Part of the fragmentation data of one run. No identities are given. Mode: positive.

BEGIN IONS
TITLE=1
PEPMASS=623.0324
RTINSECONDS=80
289.9274 44
331.9405 76
351.9473 70
353.9445 39
393.9604 168
413.9671 114
415.9634 107
455.9805 131
457.9776 52
475.9871 193
477.9835 301
478.9839 37
540.0025 825
541.0042 89
558.0143 246
623.0322 999
END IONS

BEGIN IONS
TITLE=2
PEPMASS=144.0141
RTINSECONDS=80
70.9458 21
84.9683 27
85.9742 46
97.9634 30
98.9842 28
100.8986 21
111.9822 305
112.9909 999
113.9951 76
114.9860 28
126.0016 189
127.0045 21
127.9991 24
144.0145 321
END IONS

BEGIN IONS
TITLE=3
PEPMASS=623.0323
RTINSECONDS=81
289.9265 42
331.9398 70
351.9474 55
393.9611 146
413.9688 103
415.9646 100
455.9810 152
457.9735 42
475.9877 153
477.9843 288
478.9818 42
540.0029 827
541.0074 86
558.0155 273
623.0322 999
END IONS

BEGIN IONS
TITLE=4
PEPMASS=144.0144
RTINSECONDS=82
70.9468 35
78.9517 22
80.0023 48
98.9609 27
111.9824 438
112.9903 999
113.9939 106
114.9879 27
115.0114 27
122.9649 22
126.0016 291
127.0034 51
127.9946 27
144.0149 305
END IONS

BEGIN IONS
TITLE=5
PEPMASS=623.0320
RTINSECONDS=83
289.9274 49
331.9405 82
351.9484 65
353.9438 43
393.9619 193
413.9675 105
415.9656 111
455.9813 172
457.9781 41
475.9893 178
477.9842 334
478.9832 52
540.0038 853
541.0054 108
558.0137 297
623.0324 999
END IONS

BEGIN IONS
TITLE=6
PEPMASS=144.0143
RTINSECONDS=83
90.9062 30
96.9677 22
97.9647 38
98.9853 32
111.9820 401
112.9904 999
113.9944 65
126.0013 242
144.0141 304
END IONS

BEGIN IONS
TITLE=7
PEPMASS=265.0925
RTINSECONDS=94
80.9984 110
82.0075 99
93.0255 90
119.0508 82
122.0343 357
123.0421 999
131.0523 66
153.0187 66
161.0667 81
174.0708 130
176.0407 60
186.0742 63
190.0897 62
191.1021 79
203.0828 65
219.0972 65
220.0671 188
265.0919 184
END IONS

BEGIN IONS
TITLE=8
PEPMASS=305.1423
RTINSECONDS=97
100.0722 178
113.0216 49
131.0477 64
135.0776 53
147.0838 72
157.0370 55
200.0921 51
272.1156 56
272.1517 54
281.9178 49
289.1389 53
294.0908 61
303.1195 57
303.1660 74
305.1425 999
END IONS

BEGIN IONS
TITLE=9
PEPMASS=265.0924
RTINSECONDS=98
81.0007 67
122.0343 176
123.0424 999
124.0433 49
136.0491 44
145.0673 72
147.0465 51
147.0844 48
149.0627 58
151.0751 53
157.0703 64
165.0459 49
174.0687 62
191.0987 44
217.0209 48
220.0666 166
241.0479 48
265.0905 57
END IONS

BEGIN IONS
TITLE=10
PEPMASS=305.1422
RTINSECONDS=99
100.0723 41
121.0297 42
122.0347 53
124.0511 45
159.0849 49
173.0661 40
216.0590 41
227.1464 38
227.8581 38
257.0831 42
263.8831 104
303.1269 50
305.1404 999
END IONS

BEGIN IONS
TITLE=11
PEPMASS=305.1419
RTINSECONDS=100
87.9992 46
95.0430 63
107.0080 59
110.0334 52
123.0432 72
135.0857 59
146.0623 59
176.0380 48
200.0674 66
201.0213 46
205.0719 48
240.9174 44
243.1560 47
263.8825 123
303.1243 72
305.1414 999
END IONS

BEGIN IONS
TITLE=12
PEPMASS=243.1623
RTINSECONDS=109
81.0230 168
102.0508 999
103.0525 56
107.0434 62
121.0631 98
123.0420 68
123.0790 359
128.0690 60
132.9249 60
136.9199 62
139.0412 66
150.9381 68
154.9302 102
181.0921 63
183.0605 67
196.0672 54
241.0737 76
241.1051 60
END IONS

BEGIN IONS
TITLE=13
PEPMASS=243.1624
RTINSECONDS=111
81.0253 197
84.0358 102
97.0211 88
102.0503 999
103.0543 124
107.0441 54
123.0794 422
126.9988 50
128.0705 137
130.0360 78
145.0678 73
154.9321 78
164.9479 57
182.0383 50
195.9446 51
200.9641 50
END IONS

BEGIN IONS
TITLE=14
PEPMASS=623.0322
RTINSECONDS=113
287.9317 38
289.9271 46
331.9398 104
351.9483 58
353.9420 40
393.9602 168
395.9555 39
413.9675 108
415.9632 117
455.9803 152
457.9758 52
475.9880 183
477.9832 341
540.0029 876
541.0051 109
558.0143 318
559.0151 38
623.0319 999
END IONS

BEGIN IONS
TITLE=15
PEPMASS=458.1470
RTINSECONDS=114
110.0324 54
122.0338 308
123.0419 92
124.0487 54
137.0623 54
166.8873 51
167.0624 102
249.1155 79
253.0920 400
254.0992 106
281.0899 999
282.0892 142
283.0848 85
314.0697 301
315.0753 390
316.0842 77
458.1530 237
END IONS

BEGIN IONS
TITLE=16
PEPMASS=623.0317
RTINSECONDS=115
289.9270 62
290.9112 35
331.9395 106
351.9483 63
353.9435 45
393.9605 181
413.9688 144
415.9632 120
455.9807 166
457.9773 49
475.9885 184
477.9841 355
540.0029 870
541.0060 97
558.0137 314
559.0184 36
623.0323 999
END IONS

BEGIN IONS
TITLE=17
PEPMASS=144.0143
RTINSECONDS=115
80.0052 28
85.9740 31
98.9859 51
111.9829 305
112.9907 999
113.9934 43
114.9903 52
125.9994 293
144.0143 280
END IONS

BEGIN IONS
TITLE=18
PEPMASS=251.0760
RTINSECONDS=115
119.0461 68
165.0150 44
168.8934 43
178.0142 48
179.0239 529
180.0273 48
183.0306 156
186.9073 48
192.0318 203
203.9146 102
210.0448 999
211.0490 154
212.0386 66
219.0459 45
220.0532 550
221.0605 103
234.0453 74
251.0754 736
END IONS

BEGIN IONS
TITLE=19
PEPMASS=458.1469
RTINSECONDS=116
110.0319 123
122.0332 298
123.0438 93
137.0460 47
150.0329 61
167.0646 75
221.1118 50
223.0709 67
235.0789 51
253.0926 291
281.0898 999
282.0916 80
283.0972 50
314.0725 362
315.0789 336
317.0707 59
384.1508 54
458.1444 465
END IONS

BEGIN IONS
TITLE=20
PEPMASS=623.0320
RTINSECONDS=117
289.9254 50
331.9398 69
333.9362 38
351.9474 56
353.9438 42
393.9601 168
395.9562 35
413.9685 118
415.9641 99
455.9808 165
457.9770 60
475.9873 181
477.9843 298
478.9845 38
540.0026 843
541.0048 99
558.0149 283
623.0318 999
END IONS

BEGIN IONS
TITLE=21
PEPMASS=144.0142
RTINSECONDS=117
70.9472 40
80.0032 23
91.0098 28
97.9638 38
98.9842 33
111.9823 385
112.9905 999
113.9923 52
114.9888 23
121.9277 20
126.0000 256
128.0003 22
128.0226 25
138.9847 26
144.0143 297
END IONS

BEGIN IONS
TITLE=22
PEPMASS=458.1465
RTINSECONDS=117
110.0319 91
114.9821 55
122.0330 176
139.0637 115
144.0130 53
163.0649 54
167.0619 103
193.0634 53
253.0916 498
254.0952 77
255.0947 68
281.0894 999
282.0921 68
283.0920 87
314.0724 376
315.0779 316
316.0710 70
458.1450 233
END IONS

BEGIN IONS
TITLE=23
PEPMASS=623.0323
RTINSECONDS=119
287.9304 35
289.9267 58
331.9389 101
351.9478 89
373.9520 39
393.9604 166
395.9568 36
413.9675 143
415.9640 121
455.9802 167
457.9757 51
475.9875 203
477.9836 346
540.0028 913
541.0059 110
558.0144 303
559.0168 41
623.0322 999
END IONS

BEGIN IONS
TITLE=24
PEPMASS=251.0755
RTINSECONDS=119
146.0353 28
152.0076 43
165.0176 30
178.0140 46
179.0239 480
180.0280 48
183.0308 213
192.0329 181
203.0255 31
203.9146 31
204.9244 32
210.0448 999
211.0486 90
219.0461 32
220.0543 733
221.0556 78
234.0460 50
251.0764 719
END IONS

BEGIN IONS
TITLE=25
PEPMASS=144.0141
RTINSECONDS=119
70.9474 22
80.0042 46
96.9651 22
111.9821 279
112.9908 999
113.9907 26
114.9856 35
126.0013 234
128.0258 21
138.9829 27
144.0140 225
END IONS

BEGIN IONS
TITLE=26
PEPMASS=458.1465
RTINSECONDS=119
110.0305 141
122.0340 278
123.0410 264
124.0478 118
139.0607 59
144.0156 38
167.0619 74
249.1115 81
253.0915 463
254.0919 74
255.0937 80
281.0898 999
282.0925 193
314.0721 404
315.0811 335
316.0834 65
430.1514 61
458.1479 309
END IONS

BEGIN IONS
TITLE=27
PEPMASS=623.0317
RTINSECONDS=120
125.9541 43
289.9247 57
331.9395 79
333.9347 39
351.9482 82
393.9615 161
413.9683 127
415.9645 111
455.9809 161
457.9775 54
475.9868 193
477.9840 332
478.9822 40
540.0035 925
541.0044 99
558.0146 339
559.0197 39
623.0331 999
END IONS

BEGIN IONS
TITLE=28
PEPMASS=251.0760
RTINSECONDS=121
126.0011 25
135.0311 42
152.0073 35
165.0180 28
178.0166 26
179.0232 481
180.0247 48
183.0317 136
192.0315 193
210.0455 999
211.0473 70
212.0419 28
219.0463 25
220.0544 697
221.0602 73
222.0468 24
234.0484 37
251.0758 725
END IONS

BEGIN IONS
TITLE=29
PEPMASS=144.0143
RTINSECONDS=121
70.9469 36
71.9597 28
98.9837 56
111.9820 397
112.9900 999
113.9790 38
114.9851 63
118.9037 25
126.0003 190
138.9812 33
144.0144 333
END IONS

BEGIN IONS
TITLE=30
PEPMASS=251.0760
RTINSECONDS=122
98.9827 30
135.0313 38
152.0087 36
156.0172 26
165.0177 24
178.0153 51
179.0224 480
180.0245 51
183.0316 164
192.0322 157
204.9216 35
210.0449 999
211.0485 85
220.0539 686
221.0588 75
233.0655 28
234.0493 35
251.0758 607
END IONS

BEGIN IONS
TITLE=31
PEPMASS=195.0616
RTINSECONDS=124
72.8901 61
79.0076 38
83.0158 117
95.0068 111
105.0051 84
107.0089 101
110.0319 178
123.0036 89
123.0423 41
132.9224 76
135.0076 43
138.0318 999
139.0302 53
148.0805 58
150.9359 200
168.9522 56
173.9537 39
195.0620 202
END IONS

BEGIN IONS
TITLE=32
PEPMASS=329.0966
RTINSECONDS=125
98.9429 102
110.0322 405
122.0339 530
123.0417 999
124.0475 199
137.0459 188
144.0137 179
149.0258 183
153.0579 94
174.0706 112
191.1029 157
204.0854 124
219.1002 141
221.1148 109
253.0918 365
281.0910 108
327.1294 143
329.0943 238
END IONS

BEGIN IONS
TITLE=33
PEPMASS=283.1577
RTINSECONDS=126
82.0061 76
89.0164 67
107.0188 72
110.0321 708
111.0341 71
122.0323 113
123.0416 999
124.0492 684
133.0674 84
137.0486 254
139.0632 133
144.0144 170
147.0530 193
162.0607 62
163.0659 69
221.1160 141
253.0948 134
281.1624 64
END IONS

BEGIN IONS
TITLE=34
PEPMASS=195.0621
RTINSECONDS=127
76.9930 39
83.0154 103
95.0078 38
107.0099 122
109.0007 27
110.0311 247
123.0061 82
129.9572 35
132.9200 45
138.0318 999
139.0344 120
150.0593 31
150.9372 193
151.0101 83
155.9406 34
168.9465 48
173.9545 40
195.0619 230
END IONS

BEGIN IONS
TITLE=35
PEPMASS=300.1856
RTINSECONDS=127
89.0152 314
110.0317 733
122.0335 196
123.0425 999
124.0487 376
133.0500 321
137.0445 89
139.0626 159
144.0139 152
149.0588 102
163.0667 113
168.1083 88
175.0878 86
189.0866 129
191.0772 100
223.0752 147
253.0943 138
281.0873 194
END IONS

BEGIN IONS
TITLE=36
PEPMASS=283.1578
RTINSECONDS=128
82.0062 61
89.0156 109
110.0320 394
111.0331 56
122.0345 98
123.0423 999
124.0491 528
133.0483 46
137.0488 135
144.0154 154
149.0624 65
162.0605 53
204.0885 59
221.1172 115
223.0770 55
253.0901 87
281.0898 46
281.1238 49
END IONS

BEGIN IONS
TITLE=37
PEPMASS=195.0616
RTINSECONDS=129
70.9101 23
83.0153 34
105.0039 31
105.0297 21
108.9977 32
110.0321 195
123.0052 98
132.9243 36
138.0322 999
139.0351 72
150.9355 63
151.0060 75
168.9486 23
195.0618 357
END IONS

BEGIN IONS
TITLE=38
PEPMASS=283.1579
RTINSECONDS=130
82.0072 77
89.0155 188
107.0184 47
110.0316 477
111.0357 52
122.0340 98
123.0421 999
124.0489 431
133.0513 44
137.0479 147
144.0139 91
148.0494 48
160.0566 49
162.0602 50
204.0874 49
221.1161 51
223.0759 70
253.0949 107
END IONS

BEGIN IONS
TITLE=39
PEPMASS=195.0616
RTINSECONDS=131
76.9923 85
90.9072 81
91.0106 87
105.0068 79
107.9850 70
108.9962 75
110.0318 277
119.0486 73
123.0060 125
132.9222 142
138.0316 999
139.0345 103
141.0232 69
150.9358 252
151.0092 297
155.9409 71
168.9480 81
195.0608 466
END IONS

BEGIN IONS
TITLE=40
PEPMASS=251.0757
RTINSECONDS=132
135.0320 39
152.0068 45
165.0178 57
178.0151 36
179.0224 559
180.0259 55
183.0304 157
192.0327 198
193.0350 29
203.0257 31
210.0453 999
211.0479 100
212.0413 33
219.0455 31
220.0539 724
221.0583 50
234.0491 38
251.0764 604
END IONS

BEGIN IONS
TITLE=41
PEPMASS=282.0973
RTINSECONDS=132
95.0425 46
110.0317 451
119.0452 30
122.0337 83
123.0422 999
124.0495 531
125.0494 41
137.0481 117
139.0634 46
144.0147 69
204.0881 92
221.1148 125
223.0791 41
224.0765 34
253.0922 189
254.0952 31
280.1342 34
280.1706 39
END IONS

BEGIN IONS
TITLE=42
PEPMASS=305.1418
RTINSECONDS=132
93.0266 70
97.0253 69
109.0233 163
110.0297 146
123.0405 130
124.0517 142
146.0486 145
160.0827 83
186.0751 75
190.0869 68
199.0600 72
231.0941 80
259.1243 79
260.1465 98
285.1407 96
303.1136 84
303.1564 151
305.1425 999
END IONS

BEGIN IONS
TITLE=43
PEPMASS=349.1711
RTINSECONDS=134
80.9995 21
110.0315 12
122.0344 68
123.0422 115
124.0449 12
125.0225 7
128.0349 11
137.0475 10
139.0638 16
158.0502 28
167.0685 6
174.0722 7
179.0524 6
191.1027 15
219.0998 8
332.1629 8
347.1536 19
349.1709 999
END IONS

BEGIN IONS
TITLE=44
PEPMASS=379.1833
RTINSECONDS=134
80.9994 24
110.0297 65
122.0345 202
123.0418 194
135.0432 23
136.0517 22
139.0635 46
144.0147 25
167.0637 26
173.0430 21
190.0622 22
253.0894 23
281.0905 28
345.1487 28
377.1236 28
377.1668 94
377.1964 49
379.1824 999
END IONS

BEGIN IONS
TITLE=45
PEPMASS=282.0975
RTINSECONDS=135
106.0253 52
107.0448 61
110.0324 529
111.0374 81
122.0330 139
123.0420 999
124.0497 633
137.0475 91
144.0168 66
170.0664 65
221.1137 205
223.0786 60
249.1139 64
253.0907 199
254.0998 76
280.1417 66
280.1760 65
280.2136 56
END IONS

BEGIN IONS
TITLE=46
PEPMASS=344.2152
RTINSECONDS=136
87.0006 35
89.0160 999
90.0211 34
107.0319 64
110.0316 36
120.0438 30
123.0426 135
133.0507 703
135.0449 34
151.0645 30
167.0416 31
177.0841 293
181.0195 30
229.1055 32
283.1580 91
327.1853 105
342.1354 63
342.1999 32
END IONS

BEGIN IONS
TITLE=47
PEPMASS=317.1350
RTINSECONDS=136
106.0251 33
132.0089 999
133.0128 100
150.0219 249
225.0794 106
END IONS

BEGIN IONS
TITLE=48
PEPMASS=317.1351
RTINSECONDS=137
106.0248 80
132.0089 999
133.0125 84
150.0224 232
225.0795 106
END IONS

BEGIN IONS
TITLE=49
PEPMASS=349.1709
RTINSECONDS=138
80.9987 20
97.0240 15
122.0362 38
123.0418 68
133.0301 15
137.0459 17
139.0646 17
145.0687 27
159.0872 16
167.0612 26
171.0892 15
188.0996 19
192.0458 14
238.0691 15
332.1570 17
334.1872 18
347.1548 104
349.1705 999
END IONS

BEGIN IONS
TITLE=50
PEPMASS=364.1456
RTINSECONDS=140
110.0297 68
122.0342 576
123.0420 915
124.0473 82
137.0459 163
139.0638 124
167.0640 285
170.0532 88
175.0816 84
181.0786 77
191.1051 110
219.1028 92
223.1282 76
318.1492 84
346.1707 71
348.0877 106
362.1797 186
362.2284 999
END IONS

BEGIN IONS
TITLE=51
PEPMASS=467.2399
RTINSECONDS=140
122.0335 147
123.0417 167
166.0563 84
225.0843 80
253.0959 100
258.1020 124
272.1214 247
281.0894 87
331.1356 129
332.1483 454
333.1496 174
436.2004 917
437.2025 413
438.2043 92
446.1876 127
464.1960 999
465.2032 648
467.2422 944
END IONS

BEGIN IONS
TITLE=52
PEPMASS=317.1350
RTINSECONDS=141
106.0244 346
107.0279 28
123.0436 29
132.0091 448
133.0115 45
133.0631 30
149.0268 36
150.0231 68
165.0378 29
183.0837 35
194.0921 74
197.0806 101
199.0985 44
200.1026 31
225.0792 999
226.0828 121
315.1229 29
315.1564 29
END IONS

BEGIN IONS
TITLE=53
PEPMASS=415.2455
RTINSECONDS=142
89.0161 999
110.0328 130
122.0340 425
123.0417 259
123.0798 76
124.0498 158
133.0503 753
139.0621 104
145.0146 88
159.0339 82
177.0838 238
202.0813 368
216.1001 149
220.0636 86
221.1160 66
265.0930 142
281.0895 83
413.1789 72
END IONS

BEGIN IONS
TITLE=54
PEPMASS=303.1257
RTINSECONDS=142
91.0110 135
106.9587 94
109.0246 76
119.0126 159
121.0632 98
122.0336 94
123.0418 149
142.0438 97
145.0654 80
146.0696 96
147.0465 98
171.0818 77
204.0772 87
241.0775 99
285.1074 85
301.1380 90
301.1774 81
303.1252 999
END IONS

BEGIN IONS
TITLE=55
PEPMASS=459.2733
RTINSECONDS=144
87.0007 115
89.0157 999
90.0182 70
107.0297 69
122.0337 274
123.0418 98
133.0503 904
134.0541 59
147.0581 86
167.0627 97
176.0527 130
177.0844 301
208.0729 107
221.1124 69
236.0735 80
253.0915 68
457.2128 85
457.2646 78
END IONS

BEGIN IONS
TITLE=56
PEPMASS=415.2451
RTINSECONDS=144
99.0021 122
110.0321 421
122.0335 888
123.0425 999
124.0499 683
125.0570 126
135.0462 108
139.0654 123
157.0707 132
167.0682 138
195.0901 102
221.1180 144
249.1124 105
253.0925 280
281.0915 181
398.1652 104
413.1657 128
413.2062 154
END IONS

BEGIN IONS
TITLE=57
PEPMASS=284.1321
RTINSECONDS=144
95.0101 156
104.0306 192
105.0277 226
107.0446 166
110.0315 244
119.0470 434
122.0322 231
123.0420 999
124.0490 248
134.0286 164
135.0456 222
138.9356 169
143.0501 176
145.0661 202
148.0443 167
159.0854 236
160.0447 316
165.0960 196
END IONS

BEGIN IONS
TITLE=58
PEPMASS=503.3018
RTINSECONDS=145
86.9998 97
89.0162 984
90.0191 33
102.9978 27
106.0250 58
122.0341 114
123.0404 39
131.0324 33
133.0504 999
134.0554 87
145.0674 28
147.0505 29
167.0614 62
175.0643 45
177.0832 274
191.0601 35
221.1162 34
501.2209 42
END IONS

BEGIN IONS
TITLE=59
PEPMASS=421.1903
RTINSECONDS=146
122.0340 164
123.0417 95
124.0489 29
204.0884 40
221.1164 312
222.1195 37
249.1143 999
250.1172 129
421.1898 22
END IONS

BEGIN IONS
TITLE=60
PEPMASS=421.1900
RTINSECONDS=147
80.9995 31
122.0343 179
123.0415 128
124.0493 47
204.0883 51
221.1165 337
222.1181 47
249.1146 999
250.1172 135
421.1916 31
END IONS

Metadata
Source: Pseudo-nitzschia multistriata
Mass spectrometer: impact HD
Preparation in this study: Cells dried and extracted with methanol; supernatants extracted by C18 solid phase extraction and eluted with methanol. UPLC Kinetex C18 column, Bruker Maxis Impact Q-TOF, ESI positive mode.
Study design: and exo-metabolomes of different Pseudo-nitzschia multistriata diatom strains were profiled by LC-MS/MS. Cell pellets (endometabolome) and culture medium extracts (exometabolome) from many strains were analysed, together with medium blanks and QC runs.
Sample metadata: material: culture supernatant (exometabolome); extract: methanol; C18 solid phase extraction
Study: Pseudo-nitzschia multistriata
Keywords: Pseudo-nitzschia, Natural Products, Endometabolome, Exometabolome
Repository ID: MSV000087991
